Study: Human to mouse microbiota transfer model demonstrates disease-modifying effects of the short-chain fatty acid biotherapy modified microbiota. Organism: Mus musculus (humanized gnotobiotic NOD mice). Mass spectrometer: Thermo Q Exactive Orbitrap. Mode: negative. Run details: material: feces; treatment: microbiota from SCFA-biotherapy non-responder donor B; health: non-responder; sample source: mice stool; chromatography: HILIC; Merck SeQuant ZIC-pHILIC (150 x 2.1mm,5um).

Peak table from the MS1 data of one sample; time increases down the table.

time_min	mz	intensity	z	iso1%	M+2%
10.98	108.050	7.3e5	-	-	-
10.98	186.049	4.3e5	-	-	-
10.98	351.156	4.0e5	-	-	-
10.98	184.033	3.2e5	-	-	-
10.98	253.217	2.9e5	-	-	-
10.98	412.124	2.7e5	-	-	-
10.98	299.075	2.5e5	-	-	-
10.99	131.090	1.2e6	-	-	-
10.99	305.125	1.2e6	-	-	-
10.99	169.018	9.1e5	-	-	-
10.99	387.108	8.6e5	-	-	-
10.99	307.104	7.6e5	-	-	-
10.99	304.104	4.2e5	-	-	-
10.99	260.114	3.1e5	-	-	-
10.99	100.982	2.8e5	-	-	-
11.01	175.025	9.6e5	-	-	-
11.01	150.042	6.1e5	-	-	-
11.01	382.173	5.8e5	-	-	-
11.01	144.030	4.0e5	-	-	-
11.01	281.106	3.2e5	-	-	-
11.02	231.051	2.7e6	-	-	-
11.02	155.035	1.0e6	-	-	-
11.02	115.004	4.7e5	-	-	-
11.02	254.103	4.1e5	-	-	-
11.02	253.071	3.9e5	-	-	-
11.02	244.004	3.4e5	-	-	-
11.02	163.040	3.2e5	-	-	-
11.02	364.150	3.1e5	-	-	-
11.02	158.064	3.0e5	-	-	-
11.02	178.072	2.8e5	-	-	-
11.02	143.059	2.7e5	-	-	-
11.02	266.067	2.6e5	-	-	-
11.04	279.098	2.1e6	-	-	-
11.04	325.115	6.0e5	-	-	-
11.04	249.005	4.9e5	-	-	-
11.05	176.056	1.1e6	-	-	-
11.05	159.065	3.6e5	-	-	-
11.05	137.024	3.0e5	-	-	-
11.05	201.113	2.8e5	-	-	-
11.05	243.113	2.5e5	-	-	-
11.07	341.087	9.1e5	-	-	-
11.07	243.060	8.2e5	-	-	-
11.07	385.173	6.0e5	-	-	-
11.07	191.020	3.3e5	-	-	-
11.07	159.091	2.7e5	-	-	-
11.08	147.031	1.8e6	-	-	-
11.08	221.052	5.8e5	-	-	-
11.08	246.118	3.1e5	-	-	-
11.08	278.067	2.5e5	-	-	-
11.10	203.056	1.9e6	-	-	-
11.10	267.097	1.6e6	-	-	-
11.10	276.073	5.5e5	-	-	-
11.10	212.067	4.1e5	-	-	-
11.10	241.083	3.0e5	-	-	-
11.10	198.040	2.7e5	-	-	-
11.11	181.059	1.8e6	-	-	-
11.11	204.030	1.3e6	-	-	-
11.11	292.104	6.7e5	-	-	-
11.11	207.086	5.8e5	-	-	-
11.11	199.072	5.1e5	-	-	-
11.11	115.088	3.4e5	-	-	-
11.11	515.154	3.1e5	-	-	-
11.11	287.024	2.9e5	-	-	-
11.11	140.049	2.8e5	-	-	-
11.13	261.134	1.5e6	1	12	-
11.13	467.139	1.3e6	-	-	-
11.13	154.051	8.2e5	-	-	-
11.13	336.108	7.2e5	1	26	-
11.13	213.043	4.8e5	-	-	-
11.13	332.078	4.8e5	1	30	-
11.13	250.072	4.5e5	-	-	-
11.13	211.072	4.1e5	-	-	-
11.13	308.125	3.5e5	-	-	-
11.13	224.059	3.2e5	-	-	-
11.13	431.119	2.8e5	-	-	-
11.13	283.130	2.7e5	-	-	-
11.14	245.114	2.7e6	-	-	-
11.14	119.035	1.3e6	-	-	-
11.14	447.209	6.4e5	-	-	-
11.14	434.177	4.7e5	-	-	-
11.14	207.030	2.9e5	-	-	-
11.16	277.129	8.0e5	-	-	-
11.16	227.103	7.3e5	-	-	-
11.16	197.082	4.6e5	-	-	-
11.16	179.082	4.1e5	-	-	-
11.16	153.092	2.6e5	-	-	-
11.17	137.036	2.5e6	1	8	-
11.17	116.072	1.4e6	-	-	-
11.17	197.012	1.1e6	-	-	-
11.17	239.104	7.8e5	-	-	-
11.17	291.073	4.1e5	-	-	-
11.17	197.093	3.1e5	-	-	-
11.17	513.138	3.1e5	-	-	-
11.19	260.077	2.3e6	1	10	-
11.19	273.061	1.5e6	-	-	-
11.19	218.067	1.0e6	-	-	-
11.19	259.070	5.6e5	-	-	-
11.19	237.098	3.3e5	-	-	-
11.19	172.025	2.9e5	-	-	-
11.20	149.072	2.1e6	-	-	-
11.20	284.044	1.7e6	-	-	-
11.20	182.057	1.1e6	-	-	-
11.20	347.114	8.0e5	1	33	-
11.20	285.061	5.8e5	-	-	-
11.20	191.082	5.3e5	-	-	-
11.20	455.097	4.2e5	-	-	-
11.22	295.129	2.9e5	-	-	-
11.22	189.033	2.9e5	-	-	-
11.23	309.107	1.3e6	1	10	-
11.23	446.178	6.6e5	-	-	-
11.23	323.123	3.2e5	-	-	-
11.25	219.051	8.6e5	-	-	-
11.25	199.061	7.7e5	-	-	-
11.25	188.056	5.3e5	-	-	-
11.25	281.113	5.2e5	-	-	-
11.25	188.101	5.0e5	-	-	-
11.25	468.146	4.1e5	-	-	-
11.25	184.025	3.5e5	-	-	-
11.26	159.037	8.4e5	2	23	-
11.26	401.074	4.2e5	-	-	-
11.26	325.098	3.3e5	-	-	-
11.26	522.228	2.9e5	-	-	-
11.26	158.041	2.6e5	-	-	-
11.26	301.056	2.5e5	-	-	-
11.28	165.077	1.2e6	-	-	-
11.28	157.051	1.0e6	-	-	-
11.28	269.114	8.5e5	-	-	-
11.28	413.167	4.7e5	-	-	-
11.28	93.045	4.6e5	-	-	-
11.28	397.186	4.2e5	-	-	-
11.28	181.018	3.8e5	-	-	-
11.29	217.119	1.6e6	-	-	-
11.29	205.035	8.3e5	-	-	-
11.29	350.120	7.4e5	1	26	-
11.29	153.019	7.2e5	-	-	-
11.29	421.135	6.9e5	-	-	-
11.29	487.305	6.8e5	1	35	40
11.29	180.028	5.5e5	-	-	-
11.29	381.118	2.7e5	-	-	-
11.29	470.186	2.5e5	-	-	-
11.31	177.077	2.1e6	1	8	-
11.31	176.002	1.2e6	-	-	-
11.31	432.150	3.3e5	-	-	-
11.31	145.062	3.2e5	-	-	-
11.31	862.928	2.8e5	2	78	-
11.31	215.067	2.6e5	-	-	-
11.33	242.028	3.0e5	-	-	-
11.33	195.031	2.5e5	-	-	-
11.34	189.088	2.0e6	-	-	-
11.34	449.130	4.0e5	-	-	-
11.34	225.087	2.6e5	-	-	-
11.36	289.093	1.8e6	-	-	-
11.36	300.121	8.3e5	-	-	-
11.36	361.092	5.1e5	-	-	-
11.36	292.082	4.6e5	-	-	-
11.36	171.066	3.3e5	-	-	-
11.37	294.109	2.8e5	-	-	-
11.39	214.083	3.7e5	-	-	-
11.40	219.087	3.9e5	-	-	-
11.40	229.083	2.9e5	-	-	-
11.42	282.029	6.2e5	-	-	-
11.42	329.219	4.6e5	-	-	-
11.42	154.057	4.1e5	-	-	-
11.43	255.110	2.7e5	-	-	-
11.43	373.208	2.5e5	-	-	-
11.45	371.098	6.1e5	-	-	-
11.45	270.110	3.8e5	-	-	-
11.45	255.087	2.5e5	-	-	-
11.46	172.098	2.4e6	1	9	-
11.46	389.172	9.7e5	-	-	-
11.46	257.066	6.2e5	-	-	-
11.48	185.093	8.8e5	-	-	-
11.48	740.493	6.8e5	-	-	-
11.48	219.098	4.1e5	-	-	-
11.49	515.327	8.1e5	-	-	-
11.49	292.050	7.6e5	-	-	-
11.49	194.075	2.5e5	-	-	-
11.51	327.072	2.0e6	1	15	-
11.51	175.061	1.3e6	-	-	-
11.51	155.046	4.3e5	-	-	-
11.51	302.088	4.2e5	-	-	-
11.51	187.025	3.9e5	-	-	-
11.51	275.125	3.1e5	-	-	-
11.52	267.047	1.0e6	-	-	-
11.52	232.082	8.3e5	-	-	-
11.52	313.104	6.4e5	-	-	-
11.52	239.067	3.6e5	-	-	-
11.52	169.018	3.0e5	-	-	-
11.52	236.023	2.8e5	-	-	-
11.54	303.120	6.6e5	-	-	-
11.54	146.966	6.1e5	-	-	-
11.54	368.082	3.9e5	-	-	-
11.56	172.061	8.9e5	-	-	-
11.56	225.064	8.7e5	-	-	-
11.56	197.045	8.4e5	-	-	-
11.56	121.029	5.7e5	-	-	-
11.56	203.013	3.8e5	-	-	-
11.56	199.025	2.6e5	-	-	-
11.57	171.041	1.5e6	1	8	-
11.57	296.100	5.8e5	1	28	-
11.57	228.099	4.8e5	-	-	-
11.59	343.163	1.2e6	1	15	-
11.59	124.991	4.1e5	-	-	-
11.59	202.036	3.4e5	-	-	-
11.60	216.113	2.0e6	-	-	-
11.60	403.104	5.4e5	1	27	-
11.60	130.098	3.5e5	-	-	-
11.62	283.078	2.5e6	-	-	-
11.62	253.035	1.8e6	1	14	-
11.62	256.167	7.0e5	-	-	-
11.62	238.095	3.2e5	-	-	-
11.62	310.094	3.1e5	-	-	-
11.63	187.109	1.1e6	-	-	-
11.63	198.088	4.9e5	-	-	-
11.63	528.288	3.0e5	-	-	-
11.63	202.120	2.9e5	-	-	-
11.65	128.035	2.1e6	-	-	-
11.66	205.072	1.7e6	-	-	-
11.66	285.094	7.5e5	-	-	-
11.66	180.066	3.7e5	-	-	-
11.66	249.109	3.7e5	-	-	-
11.66	741.495	3.0e5	-	-	-
11.68	147.030	8.4e5	-	-	-
11.68	129.019	5.6e5	-	-	-
11.68	223.072	4.6e5	-	-	-
11.68	455.166	4.6e5	-	-	-
11.68	138.067	4.0e5	-	-	-
11.68	260.133	3.7e5	-	-	-
11.68	369.166	2.7e5	-	-	-
11.69	330.132	3.4e5	-	-	-
11.69	421.183	3.0e5	-	-	-
11.69	393.142	2.9e5	-	-	-
11.71	131.035	5.9e5	-	-	-
11.71	308.135	2.8e5	-	-	-
11.72	222.098	1.2e6	-	-	-
11.72	256.059	3.7e5	-	-	-
11.74	204.029	7.8e5	-	-	-
11.74	172.991	5.3e5	-	-	-
11.74	258.110	4.0e5	-	-	-
11.74	233.010	3.1e5	-	-	-
11.75	347.146	8.4e5	-	-	-
11.75	164.035	2.7e5	-	-	-
11.77	133.051	3.6e5	-	-	-
11.77	263.023	2.8e5	-	-	-
11.77	511.177	2.7e5	-	-	-
11.77	178.072	2.6e5	-	-	-
11.79	307.085	2.6e6	1	11	-
11.79	153.039	2.2e6	2	15	-
11.79	217.036	6.2e5	-	-	-
11.79	322.115	6.1e5	-	-	-
11.79	178.044	3.4e5	-	-	-
11.79	367.150	2.6e5	-	-	-
11.80	339.192	3.4e5	-	-	-
11.82	94.980	1.5e6	-	-	-
11.82	373.173	8.4e5	-	-	-
11.82	371.145	3.2e5	-	-	-
11.82	174.041	3.0e5	-	-	-
11.82	243.145	3.0e5	-	-	-
11.82	189.040	2.6e5	-	-	-
11.83	273.109	1.3e6	-	-	-
11.83	173.008	8.3e5	-	-	-
11.83	225.099	8.0e5	-	-	-
11.83	318.083	7.6e5	-	-	-
11.83	349.162	7.1e5	1	19	-
11.83	274.141	6.2e5	-	-	-
11.83	346.162	6.0e5	-	-	-
11.83	213.001	3.1e5	-	-	-
11.83	344.080	3.1e5	-	-	-
11.83	453.151	3.0e5	-	-	-
11.83	355.198	2.9e5	-	-	-
11.85	306.119	4.0e5	-	-	-
11.85	237.040	2.8e5	-	-	-
11.85	277.039	2.7e5	-	-	-
11.88	332.147	4.0e5	-	-	-
11.89	259.082	1.5e6	-	-	-
11.89	311.076	6.0e5	-	-	-
11.89	329.148	5.8e5	-	-	-
11.89	368.098	3.0e5	-	-	-
11.89	257.102	2.7e5	-	-	-
11.91	242.078	2.1e6	1	11	-
11.91	220.039	1.9e6	1	13	-
11.91	342.117	1.2e6	1	22	-
11.91	121.051	3.5e5	-	-	-
11.91	345.109	3.2e5	-	-	-
11.91	264.060	2.7e5	-	-	-
11.92	251.077	1.2e6	-	-	-
11.92	146.082	4.8e5	-	-	-
11.92	311.137	4.4e5	-	-	-
11.92	113.036	3.1e5	-	-	-
11.92	298.092	2.8e5	-	-	-
11.94	317.081	6.0e5	-	-	-
11.94	290.122	4.1e5	-	-	-
11.94	215.038	2.8e5	-	-	-
11.95	203.067	6.6e5	-	-	-
11.95	234.038	4.1e5	-	-	-
11.95	240.087	3.9e5	-	-	-
11.95	119.050	3.6e5	-	-	-
11.95	182.997	3.5e5	-	-	-
11.95	387.188	3.4e5	-	-	-
11.95	414.246	3.0e5	-	-	-
11.95	317.099	2.8e5	-	-	-
11.97	243.026	5.1e5	-	-	-
11.97	420.162	5.1e5	-	-	-
11.97	235.045	2.9e5	-	-	-
11.98	431.083	7.9e5	-	-	-
11.98	250.039	5.8e5	-	-	-
11.98	415.187	5.4e5	-	-	-
11.98	308.997	2.6e5	-	-	-
12.00	312.069	8.8e5	-	-	-
12.00	284.043	8.7e5	-	-	-
12.00	374.071	4.2e5	-	-	-
12.00	232.028	3.8e5	-	-	-
12.00	290.054	3.7e5	-	-	-
12.00	135.045	3.6e5	-	-	-
12.00	181.034	3.4e5	-	-	-
12.00	366.139	2.9e5	-	-	-
12.01	286.189	4.5e5	-	-	-
12.01	183.055	3.6e5	-	-	-
12.01	329.207	2.7e5	-	-	-
12.03	176.035	5.7e5	-	-	-
12.03	399.152	4.5e5	-	-	-
12.03	178.051	4.3e5	-	-	-
12.05	215.092	1.2e6	-	-	-
12.05	213.077	3.9e5	-	-	-
12.05	351.119	3.3e5	-	-	-
12.06	243.062	3.4e5	-	-	-
12.08	173.082	1.3e6	-	-	-
12.08	240.054	5.4e5	-	-	-
12.08	305.021	5.2e5	-	-	-
12.08	215.140	5.2e5	-	-	-
12.08	187.061	4.8e5	-	-	-
12.08	297.146	2.7e5	-	-	-
12.11	243.124	9.8e5	-	-	-
12.11	186.077	7.0e5	-	-	-
12.11	147.066	6.1e5	-	-	-
12.11	162.077	3.2e5	-	-	-
12.11	192.042	3.0e5	-	-	-
12.11	149.065	2.7e5	-	-	-
12.12	94.980	1.8e6	-	-	-
12.12	372.026	1.0e6	1	18	-
12.12	237.088	5.1e5	-	-	-
12.12	208.060	2.7e5	-	-	-
12.14	244.046	2.1e6	1	9	-
12.14	277.116	3.8e5	-	-	-
12.14	206.067	2.6e5	-	-	-
12.14	160.040	2.5e5	-	-	-
12.15	276.109	1.1e6	-	-	-
12.15	361.126	6.5e5	-	-	-
12.15	293.088	4.4e5	-	-	-
12.15	258.182	4.0e5	-	-	-
12.15	518.210	3.8e5	-	-	-
12.15	180.052	3.4e5	-	-	-
12.15	277.073	3.3e5	-	-	-
12.15	149.057	3.0e5	-	-	-
12.15	193.017	2.9e5	-	-	-
12.17	258.098	8.0e5	-	-	-
12.17	308.101	6.4e5	-	-	-
12.17	410.045	4.7e5	-	-	-
12.17	316.115	4.1e5	-	-	-
12.18	162.031	1.2e6	-	-	-
12.18	228.088	5.5e5	-	-	-
12.18	197.005	3.5e5	-	-	-
12.18	370.135	2.9e5	-	-	-
12.18	427.146	2.6e5	-	-	-
12.20	203.092	2.4e6	1	9	-
12.20	316.066	6.3e5	-	-	-
12.20	328.116	6.1e5	-	-	-
12.20	345.080	5.5e5	-	-	-
12.20	441.151	5.2e5	-	-	-
12.20	244.094	4.7e5	-	-	-
12.20	343.654	3.4e5	-	-	-
12.20	570.117	2.9e5	-	-	-
12.20	87.008	2.6e5	-	-	-
12.21	389.057	1.9e6	-	-	-
12.21	190.054	6.4e5	-	-	-
12.23	128.072	1.0e6	-	-	-
12.23	207.051	7.2e5	-	-	-
12.23	222.098	7.1e5	-	-	-
12.23	218.994	5.1e5	-	-	-
12.23	448.241	4.4e5	-	-	-
12.23	299.100	3.6e5	-	-	-
12.23	269.126	2.6e5	-	-	-
12.24	407.167	8.8e5	-	-	-
12.24	171.027	7.7e5	-	-	-
12.24	246.109	3.3e5	-	-	-
12.24	157.087	2.8e5	-	-	-
12.24	398.164	2.7e5	-	-	-
12.26	145.062	8.1e5	-	-	-
12.26	569.114	8.1e5	-	-	-
12.26	219.051	4.9e5	-	-	-
12.26	202.083	4.0e5	-	-	-
12.26	377.193	3.5e5	-	-	-
12.27	326.088	3.4e5	-	-	-
12.27	201.051	2.8e5	-	-	-
12.29	431.024	6.9e5	-	-	-
12.29	372.224	6.8e5	-	-	-
12.29	204.051	6.7e5	-	-	-
12.29	259.071	6.2e5	-	-	-
12.29	385.093	4.2e5	-	-	-
12.29	390.061	3.7e5	-	-	-
